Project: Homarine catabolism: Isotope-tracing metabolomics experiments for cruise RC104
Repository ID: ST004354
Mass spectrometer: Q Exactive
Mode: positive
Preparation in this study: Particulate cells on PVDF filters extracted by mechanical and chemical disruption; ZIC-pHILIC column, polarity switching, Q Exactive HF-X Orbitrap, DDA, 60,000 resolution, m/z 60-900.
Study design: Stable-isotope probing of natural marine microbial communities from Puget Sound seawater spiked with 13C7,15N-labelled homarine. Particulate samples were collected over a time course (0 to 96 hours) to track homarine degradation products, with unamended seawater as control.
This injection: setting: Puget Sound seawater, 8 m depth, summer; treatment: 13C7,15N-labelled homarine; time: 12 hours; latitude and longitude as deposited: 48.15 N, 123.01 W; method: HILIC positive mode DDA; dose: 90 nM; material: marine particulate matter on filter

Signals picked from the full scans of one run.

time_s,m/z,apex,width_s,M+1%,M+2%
503,278.2111,6.6e3,14,-,-
504,237.9871,2.9e4,27,-,-
504,205.0970,1.9e4,24,-,-
504,139.0519,1.9e4,16,-,-
504,222.9524,8.8e3,29,-,-
504,137.6362,8.8e3,9,-,-
504,89.0602,7.9e3,8,-,-
504,138.4754,7.6e3,11,-,-
504,100.0793,6.8e3,9,-,-
505,182.0314,3.7e4,35,-,-
505,275.0907,3.5e4,69,-,-
505,158.1651,3.1e4,188,-,-
505,101.0826,2.9e4,29,-,-
505,185.0770,1.9e4,50,-,-
505,223.9865,1.6e4,51,-,-
505,314.9974,1.4e4,38,-,-
505,161.9987,1.4e4,48,-,-
505,222.0239,1.1e4,20,-,-
505,201.0389,1.0e4,36,-,-
505,180.1090,6.8e3,16,-,-
507,199.1049,2.4e4,18,-,-
507,239.9847,1.6e4,24,-,-
507,215.0883,1.1e4,49,-,-
507,223.0207,9.2e3,21,-,-
507,227.0180,8.2e3,28,-,-
507,240.9980,8.1e3,25,-,-
507,437.9963,7.1e3,30,-,-
508,221.0232,3.0e4,38,-,-
508,199.0413,2.7e4,35,-,-
508,122.9699,1.3e4,20,-,-
508,179.9966,1.1e4,32,-,-
508,143.0664,1.1e4,28,-,-
508,238.9879,1.0e4,32,-,-
508,273.1264,7.5e3,15,-,-
508,172.1807,6.8e3,20,-,-
508,184.0293,6.6e3,18,-,-
510,219.9891,2.0e4,51,-,-
510,244.9343,1.3e4,48,-,-
510,208.1001,1.3e4,20,-,-
510,231.9827,1.0e4,35,-,-
510,138.0660,1.0e4,38,-,-
510,289.9581,8.8e3,29,-,-
510,174.1236,7.8e3,14,-,-
510,226.0212,6.9e3,39,-,-
510,288.9239,6.6e3,35,-,-
511,314.0006,1.5e4,22,-,-
511,140.0042,8.5e3,31,-,-
512,174.1124,2.7e4,25,-,-
512,179.1210,2.3e4,28,-,-
512,178.1176,1.7e4,24,-,-
512,193.1334,9.6e3,46,-,-
512,258.1561,7.9e3,20,-,-
512,159.0763,7.7e3,22,-,-
512,121.0398,7.4e3,17,-,-
512,140.0534,7.3e3,13,-,-
514,158.0811,3.5e4,28,-,-
514,128.0707,1.9e4,25,-,-
514,144.0781,9.6e3,7,-,-
514,304.2479,7.9e3,35,-,-
515,209.0518,2.6e4,34,-,-
515,165.0638,2.3e4,35,-,-
515,179.1146,2.2e4,17,-,-
515,195.1221,1.4e4,30,-,-
515,161.0912,8.8e3,18,-,-
515,128.1070,8.3e3,29,-,-
515,167.1541,7.1e3,65,-,-
515,113.0711,7.1e3,14,-,-
515,210.0582,6.9e3,20,-,-
517,162.0945,1.4e4,19,-,-
517,99.0920,7.8e3,99,-,-
517,90.0554,7.5e3,17,-,-
517,313.1753,6.9e3,31,-,-
517,317.1340,6.6e3,20,-,-
518,180.1180,3.0e4,21,-,-
518,226.9461,2.1e4,54,-,-
518,144.0785,1.2e4,12,-,-
518,167.9217,8.9e3,29,-,-
518,165.9238,7.7e3,8,-,-
518,287.8276,6.7e3,8,-,-
519,140.0211,2.8e4,111,-,-
519,126.8953,2.6e4,61,-,-
521,124.8974,2.7e4,54,-,-
522,226.1071,1.3e4,65,-,-
522,204.0865,9.3e3,43,-,-
522,143.0301,9.2e3,78,-,-
522,192.1746,8.6e3,78,-,-
522,186.1851,8.4e3,58,-,-
524,176.0916,1.7e4,27,-,-
524,170.1174,1.4e4,23,-,-
524,215.0888,1.3e4,27,-,-
524,133.0971,7.8e3,13,-,-
524,261.1432,7.2e3,15,-,-
524,441.7403,7.0e3,22,-,-
524,101.0794,6.9e3,7,-,-
525,149.1001,2.6e4,32,-,-
525,189.1596,2.1e4,30,-,-
525,116.9846,1.2e4,12,-,-
525,395.7585,1.2e4,22,-,-
525,299.8837,1.1e4,26,-,-
525,206.1386,1.1e4,18,-,-
525,197.1284,7.9e3,107,-,-
525,89.0602,7.7e3,16,-,-
525,445.7362,7.5e3,7,-,-
525,311.8698,6.9e3,10,-,-
526,443.7383,1.2e4,12,-,-
526,341.8302,9.8e3,45,-,-
526,425.7875,9.1e3,26,-,-
528,95.0495,2.0e4,43,-,-
528,221.0838,1.7e4,19,-,-
528,154.0861,9.2e3,69,-,-
528,217.1069,7.4e3,79,-,-
529,241.9597,2.6e4,55,-,-
529,281.9083,2.3e4,47,-,-
529,399.7542,1.5e4,19,-,-
529,246.9924,1.4e4,50,-,-
529,243.2065,1.1e4,113,-,-
529,114.9867,1.0e4,29,-,-
529,346.7857,7.7e3,30,-,-
529,310.8895,7.1e3,11,-,-
530,174.0385,2.1e4,18,-,-
530,142.1226,8.8e3,51,-,-
530,351.7410,8.1e3,41,-,-
530,199.1692,6.7e3,14,-,-
530,142.0479,6.5e3,14,-,-
532,184.9558,3.8e4,49,-,-
532,397.7563,2.0e4,22,-,-
532,115.0601,1.5e4,27,-,-
533,144.1018,3.1e4,22,-,-
533,165.0639,3.0e4,16,-,-
533,265.1377,2.8e4,21,-,-
533,290.8594,1.7e4,48,-,-
533,248.9903,1.5e4,27,-,-
533,172.0966,9.5e3,108,-,-
533,159.0303,8.5e3,66,-,-
533,140.0106,8.1e3,18,-,-
534,153.0535,3.0e4,15,-,-
534,243.9578,2.7e4,51,-,-
534,139.0725,2.1e4,40,-,-
534,135.0301,1.3e4,14,-,-
534,339.8322,1.2e4,18,-,-
534,149.9711,1.2e4,58,-,-
534,188.1280,1.1e4,38,-,-
534,309.8717,8.3e3,40,-,-
534,153.0406,8.3e3,16,-,-
534,344.7878,8.2e3,33,-,-
534,91.1234,7.9e3,9,-,-
534,141.1385,7.4e3,42,-,-
534,163.0752,6.5e3,16,-,-
536,288.8616,2.9e4,47,-,-
536,122.0312,2.0e4,15,-,-
536,140.0375,1.6e4,19,-,-
536,182.1174,8.2e3,21,-,-
537,229.9777,3.7e4,49,-,-
537,184.0443,1.9e4,50,-,-
537,242.8798,8.7e3,47,-,-
537,158.0964,8.3e3,52,-,-
537,260.9217,7.8e3,44,-,-
537,393.8050,7.3e3,8,-,-
537,238.0932,6.9e3,18,-,-
537,181.1626,6.7e3,16,-,-
538,204.9643,1.8e4,47,-,-
538,311.9374,9.1e3,45,-,-
540,98.9845,2.3e4,86,-,-
541,166.0861,3.5e4,17,-,-
541,226.9828,2.6e4,49,-,-
541,423.0146,2.6e4,48,-,-
541,202.9663,1.7e4,48,-,-
541,112.0997,8.6e3,20,-,-
543,261.0387,8.4e3,14,-,-
544,156.9905,3.4e4,118,-,-
544,119.0897,2.7e4,12,-,-
544,195.1227,9.6e3,12,-,-
544,104.1073,8.8e3,84,-,-
544,157.1698,8.3e3,70,-,-
544,288.2893,7.0e3,19,-,-
545,95.0495,2.2e4,39,-,-
545,202.9313,1.1e4,52,-,-
545,421.0165,9.1e3,47,-,-
545,442.1915,7.7e3,32,-,-
545,165.1385,7.5e3,26,-,-
547,124.0376,2.9e4,65,-,-
547,157.0283,1.6e4,102,-,-
547,185.9197,9.7e3,49,-,-
548,222.1123,1.0e4,116,-,-
548,427.0105,9.3e3,50,-,-
548,142.0479,7.9e3,36,-,-
549,126.0413,2.6e4,66,-,-
549,425.0125,2.6e4,48,-,-
549,116.0021,1.7e4,92,-,-
549,143.0107,1.7e4,79,-,-
549,215.0888,1.4e4,55,-,-
549,228.9838,1.3e4,51,-,-
549,169.0606,9.6e3,17,-,-
549,140.0042,7.8e3,33,-,-
551,155.9817,1.8e4,26,-,-
551,286.8637,1.3e4,48,-,-
552,186.0422,1.9e4,48,-,-
552,226.9857,1.4e4,52,-,-
552,117.0661,1.1e4,93,-,-
552,213.0944,1.1e4,30,-,-
552,149.1171,7.0e3,14,-,-
552,287.8277,7.0e3,11,-,-
554,198.1236,2.2e4,15,-,-
554,242.9462,1.8e4,40,-,-
554,347.8861,1.2e4,50,-,-
554,160.1331,1.2e4,26,-,-
554,102.0222,1.1e4,76,-,-
554,118.0351,9.5e3,84,-,-
554,358.2696,9.2e3,12,-,-
554,229.1990,7.9e3,77,-,-
554,199.1691,6.6e3,9,-,-
555,224.9482,1.8e4,54,-,-
555,269.0102,1.8e4,36,-,-
555,237.9871,1.1e4,29,-,-
555,183.9218,9.8e3,23,-,-
555,154.1337,8.6e3,39,-,-
555,188.9513,6.5e3,12,-,-
556,197.0395,3.8e4,54,-,-
556,199.0375,3.4e4,52,-,-
556,244.1177,1.6e4,69,-,-
556,349.8839,1.2e4,21,-,-
556,200.9333,1.0e4,44,-,-
556,396.9696,9.0e3,76,-,-
556,131.0815,9.0e3,108,-,-
556,350.8492,8.9e3,39,-,-
556,201.1960,8.7e3,32,-,-
556,375.8792,8.2e3,28,-,-
556,261.1433,7.0e3,36,-,-
556,101.9845,6.6e3,30,-,-
558,241.0186,1.3e4,43,-,-
558,437.9961,1.1e4,31,-,-
558,120.9724,1.1e4,26,-,-
558,183.1603,1.0e4,112,-,-
558,288.9337,9.7e3,36,-,-
558,221.0231,9.5e3,35,-,-
558,201.0388,8.9e3,32,-,-
558,128.9535,8.1e3,25,-,-
558,179.0636,7.7e3,37,-,-
558,258.9237,7.6e3,8,-,-
558,176.1433,7.2e3,9,-,-
558,164.0916,6.9e3,18,-,-
558,196.0802,6.8e3,35,-,-
559,283.9726,1.5e4,22,-,-
559,168.0598,1.1e4,10,-,-
559,224.0949,8.0e3,25,-,-
559,199.0058,7.7e3,26,-,-
561,239.0211,2.9e4,36,-,-
561,244.9441,2.1e4,33,-,-
561,109.0763,1.5e4,21,-,-
561,156.0785,1.3e4,14,-,-
561,112.0620,8.4e3,85,-,-
561,227.0179,8.4e3,45,-,-
562,285.9705,1.9e4,37,-,-
562,83.0151,1.5e4,62,-,-
562,101.0255,8.8e3,66,-,-
562,110.0841,7.6e3,12,-,-
562,271.2489,7.4e3,5,-,-
563,225.0204,3.1e4,37,-,-
563,332.9235,1.2e4,21,-,-
563,330.9256,1.0e4,50,-,-
563,147.0844,9.8e3,18,-,-
563,113.0711,9.2e3,10,-,-
563,536.1649,8.2e3,19,-,-
563,158.0811,7.4e3,26,-,-
563,62.9824,7.2e3,24,-,-
563,98.9950,6.6e3,25,-,-
565,166.0709,3.3e4,101,-,-
565,216.0715,8.9e3,8,-,-
565,259.0326,7.5e3,30,-,-
566,114.0551,7.3e3,33,-,-
566,237.1958,7.0e3,30,-,-
566,128.0707,6.7e3,11,-,-
568,192.1228,2.2e4,28,-,-
568,196.0967,1.5e4,15,-,-
568,141.1385,8.9e3,46,-,-
568,213.0927,8.8e3,30,-,-
568,166.0733,7.3e3,70,-,-
569,187.1439,1.9e4,63,-,-
569,240.1088,1.2e4,23,-,-
569,303.9361,1.1e4,15,-,-
569,188.0916,8.5e3,23,-,-
569,101.0349,6.9e3,26,-,-
569,168.0501,6.9e3,18,-,-
570,237.9589,2.2e4,33,-,-
570,84.0118,1.7e4,81,-,-
570,176.1280,1.6e4,25,-,-
570,153.0900,1.4e4,10,-,-
570,220.0929,1.4e4,11,-,-
570,214.9743,1.4e4,18,-,-
570,138.0273,1.2e4,70,-,-
570,242.0205,1.1e4,38,-,-
570,242.9143,9.4e3,25,-,-
570,102.5358,8.6e3,25,-,-
570,272.1424,8.0e3,57,-,-
570,98.0604,7.2e3,29,-,-
570,151.0964,7.1e3,10,-,-
570,118.1227,6.7e3,10,-,-
572,121.0875,3.0e4,13,-,-
572,198.9968,2.8e4,32,-,-
572,284.0986,2.4e4,21,-,-
572,121.0812,2.3e4,14,-,-
572,179.0538,1.1e4,116,-,-
572,196.9325,8.9e3,11,-,-
573,200.9941,1.5e4,24,-,-
573,244.9121,1.3e4,24,-,-
573,89.0795,1.2e4,37,-,-
573,263.1599,1.2e4,11,-,-
573,80.9484,1.2e4,37,-,-
573,180.9988,9.7e3,21,-,-
573,260.9903,8.0e3,10,-,-
574,215.0430,8.9e3,12,-,-
574,355.3678,8.3e3,30,-,-
574,236.0738,8.0e3,26,-,-
574,129.1386,7.9e3,40,-,-
576,239.9567,3.0e4,29,-,-
576,333.8790,1.1e4,27,-,-
576,75.0762,7.8e3,11,-,-
576,286.9763,7.4e3,25,-,-
579,313.1430,1.0e4,81,-,-
579,114.9867,9.0e3,23,-,-
580,241.9541,1.3e4,27,-,-
580,263.9098,9.5e3,22,-,-
580,265.9071,6.5e3,11,-,-
581,156.1018,2.1e4,19,-,-
581,143.0675,2.0e4,14,-,-
581,95.0492,1.8e4,10,-,-
581,203.0431,1.6e4,29,-,-
581,133.0978,7.1e3,20,-,-
581,198.9303,7.0e3,19,-,-
581,206.1022,6.9e3,70,-,-
583,170.0480,3.2e4,43,-,-
583,246.0969,2.7e4,31,-,-
583,252.1439,1.3e4,64,-,-
583,83.0561,1.2e4,21,-,-
583,292.8874,8.2e3,17,-,-
583,251.9331,8.1e3,19,-,-
584,152.0738,1.9e4,19,-,-
584,335.8763,1.1e4,27,-,-
585,123.0489,1.4e4,35,-,-
585,99.9803,7.9e3,10,-,-
585,120.0656,6.7e3,22,-,-
587,172.0368,1.0e4,52,-,-
587,109.0813,8.5e3,10,-,-
587,575.0327,6.7e3,10,-,-
588,88.0955,2.9e4,221,-,-
588,126.0774,1.0e4,33,-,-
588,88.1126,9.6e3,100,-,-
588,275.9553,7.5e3,19,-,-
588,292.9270,7.2e3,14,-,-
588,153.0505,6.9e3,25,-,-
588,190.0497,6.8e3,17,-,-
590,303.1547,1.8e4,15,-,-
590,136.0755,1.4e4,24,-,-
590,205.0403,7.8e3,23,-,-
590,192.1746,7.6e3,16,-,-
591,290.9298,1.3e4,32,-,-
591,172.1330,9.7e3,26,-,-
591,160.0177,9.2e3,39,-,-
591,127.0502,8.9e3,106,-,-
591,164.0916,8.5e3,21,-,-
591,135.0845,8.1e3,8,-,-
592,138.0661,8.6e3,22,-,-
592,112.0997,6.6e3,15,-,-
592,151.0963,6.5e3,11,-,-
594,155.0102,3.1e4,53,-,-
594,144.0784,3.0e4,12,-,-
594,753.0212,1.8e4,39,-,-
594,132.1295,1.5e4,16,-,-
594,265.9292,1.3e4,20,-,-
594,184.0566,1.1e4,60,-,-
594,315.8796,8.9e3,7,-,-
594,174.1487,8.8e3,19,-,-
594,237.1959,8.4e3,16,-,-
594,142.1225,8.1e3,38,-,-
594,74.5311,7.9e3,18,-,-
595,132.4950,2.0e4,13,-,-
595,294.8845,1.4e4,34,-,-
595,83.0558,1.2e4,10,-,-
595,110.0715,1.0e4,123,-,-
595,245.1858,8.0e3,7,-,-
595,94.0529,7.4e3,34,-,-
596,759.0131,3.8e4,35,-,-
596,755.0189,3.2e4,41,-,-
596,95.0495,2.6e4,20,-,-
596,131.7100,2.0e4,18,-,-
596,272.1336,2.0e4,16,-,-
596,151.0421,1.2e4,13,-,-
598,132.1817,1.3e4,12,-,-
598,83.0657,1.2e4,41,-,-
598,215.0885,1.2e4,19,-,-
598,218.1497,9.8e3,16,-,-
598,144.0042,7.8e3,34,-,-
598,173.9914,7.2e3,22,-,-
599,173.0919,3.4e4,19,-,-
599,255.1073,1.1e4,11,-,-
599,383.9968,9.9e3,8,-,-
600,167.0895,1.6e4,19,-,-
600,91.0547,1.3e4,29,-,-
600,212.0739,1.1e4,66,-,-
602,761.0102,2.6e4,36,-,-
